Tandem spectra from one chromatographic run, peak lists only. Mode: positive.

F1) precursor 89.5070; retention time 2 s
mz,intensity
87.0043,25
72.9374,100
55.9346,33

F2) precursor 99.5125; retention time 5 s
mz,intensity
91.0892,49
80.9453,57
71.0609,43
71.0498,51
63.9423,53
57.9351,87
57.0450,100

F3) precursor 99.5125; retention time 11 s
mz,intensity
82.0291,43
63.9426,80
57.9351,100
57.0451,64

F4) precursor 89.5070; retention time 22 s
mz,intensity
87.0044,24
72.9374,100
55.9347,36

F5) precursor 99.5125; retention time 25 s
mz,intensity
81.0702,40
80.9454,59
76.0954,38
71.0493,34
63.9425,42
57.9352,100
57.0451,97
56.0497,48

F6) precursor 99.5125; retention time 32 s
mz,intensity
87.9146,36
81.0702,50
71.0492,45
63.9424,55
57.9352,75
57.0453,100
56.0498,79

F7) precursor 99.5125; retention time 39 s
mz,intensity
88.0041,44
72.0446,60
71.0605,51
63.9427,98
57.9352,100
57.0449,90
55.0547,50

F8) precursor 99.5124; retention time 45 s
mz,intensity
82.0290,41
81.0702,47
71.0610,49
63.9425,55
61.0207,39
57.9351,100
57.0450,60
57.0337,46

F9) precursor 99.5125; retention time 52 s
mz,intensity
67.9667,36
63.9428,49
57.9351,100
57.0452,62

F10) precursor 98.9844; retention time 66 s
mz,intensity
98.9843,100
81.0702,4
72.9374,6
72.0446,4
57.9352,3
56.0500,4
55.9347,3
53.0388,3

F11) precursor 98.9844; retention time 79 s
mz,intensity
98.9844,100
81.0704,3
80.9454,5
72.9374,5
71.0607,3
63.9425,6
57.9351,5
57.0449,3
56.0498,3

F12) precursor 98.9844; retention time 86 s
mz,intensity
98.9844,100
81.9503,2
80.9453,4
72.9374,4
71.0495,3
63.9427,5
57.9351,4

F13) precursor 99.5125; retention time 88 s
mz,intensity
79.0546,83
63.9426,69
57.9351,100
54.0342,67

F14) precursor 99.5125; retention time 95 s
mz,intensity
71.0496,42
63.9426,34
59.9214,37
57.9351,89
57.0451,100
56.0498,51

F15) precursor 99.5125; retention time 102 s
mz,intensity
71.0606,58
63.9427,70
57.9353,58
57.0449,100
56.0498,76
53.0388,61

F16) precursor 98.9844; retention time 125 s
mz,intensity
98.9844,100
72.9372,3
71.0605,3
63.9426,4
57.9352,3
57.0450,4
53.0390,4

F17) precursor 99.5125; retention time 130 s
mz,intensity
63.9426,65
57.9352,100
57.0448,40

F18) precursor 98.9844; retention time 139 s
mz,intensity
98.9844,100
82.0294,4
80.9450,5
71.0497,4
63.9427,6
57.9352,3
57.0450,5
57.0378,2
56.0498,3
55.0546,4
54.0343,4
53.0391,3

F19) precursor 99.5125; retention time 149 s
mz,intensity
93.9671,40
88.0048,46
84.0843,36
80.9458,43
57.0451,100
56.0499,63

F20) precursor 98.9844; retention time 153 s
mz,intensity
98.9844,100
80.9454,3
72.9374,5
71.0605,3
63.9425,4
57.9352,5
57.0452,7
56.0497,4
53.0389,4

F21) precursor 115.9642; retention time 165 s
mz,intensity
92.9484,11
74.9380,29
70.0655,100
57.9351,20

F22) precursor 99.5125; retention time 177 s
mz,intensity
72.0448,44
57.9351,78
57.0449,100
56.0498,58

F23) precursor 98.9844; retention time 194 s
mz,intensity
98.9844,100
90.9477,3
72.9374,4
57.0451,5
56.0499,6
54.0342,3

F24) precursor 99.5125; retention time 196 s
mz,intensity
57.9352,96
57.0451,100
56.0498,81

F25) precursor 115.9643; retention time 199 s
mz,intensity
92.9485,11
74.9379,25
70.0654,100
57.9351,19

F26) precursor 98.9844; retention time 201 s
mz,intensity
98.9844,100
72.9375,5
57.0451,11
56.9651,4
56.0498,6

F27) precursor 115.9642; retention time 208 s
mz,intensity
92.9486,9
74.9378,27
70.0654,100
57.9350,20

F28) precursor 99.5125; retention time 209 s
mz,intensity
85.9020,37
72.0447,60
71.0604,45
57.0451,100
56.0499,44
54.0341,45
50.9545,41

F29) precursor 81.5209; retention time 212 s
mz,intensity
79.0543,8
73.9873,5
56.9650,100
53.0389,8

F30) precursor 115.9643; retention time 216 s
mz,intensity
92.9483,9
74.9379,19
70.0654,100
57.9350,22

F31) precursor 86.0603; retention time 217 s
mz,intensity
86.0603,100
69.0338,14

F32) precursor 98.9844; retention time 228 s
mz,intensity
98.9844,100
89.9568,4
72.9374,6
72.0448,5
60.0335,3
57.0452,10
56.0498,5

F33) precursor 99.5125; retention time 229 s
mz,intensity
94.1053,49
77.9100,56
58.0289,61
57.9352,100
57.0450,100
56.0497,75

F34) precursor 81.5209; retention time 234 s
mz,intensity
56.9650,100
53.0390,5

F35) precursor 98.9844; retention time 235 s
mz,intensity
98.9844,100
72.9375,8
57.0451,5
56.0498,6

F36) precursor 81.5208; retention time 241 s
mz,intensity
79.0544,6
56.9651,100
53.0388,6

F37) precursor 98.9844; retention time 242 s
mz,intensity
98.9844,100
72.9375,6
72.0451,4
57.0450,5
56.0497,5
54.0435,3
54.0343,4
50.9529,3

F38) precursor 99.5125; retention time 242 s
mz,intensity
71.0495,38
57.0452,100
56.9651,60
56.0498,88

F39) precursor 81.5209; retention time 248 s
mz,intensity
79.0546,5
56.9651,100

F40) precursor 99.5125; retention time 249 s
mz,intensity
57.0451,84
56.0498,100

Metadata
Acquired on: Orbitrap Fusion Lumos
Preparation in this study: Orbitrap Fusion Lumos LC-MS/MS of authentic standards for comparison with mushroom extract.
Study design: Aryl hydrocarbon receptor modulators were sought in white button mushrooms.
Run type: standard
Material: 2-aminobenzothiazole
Project: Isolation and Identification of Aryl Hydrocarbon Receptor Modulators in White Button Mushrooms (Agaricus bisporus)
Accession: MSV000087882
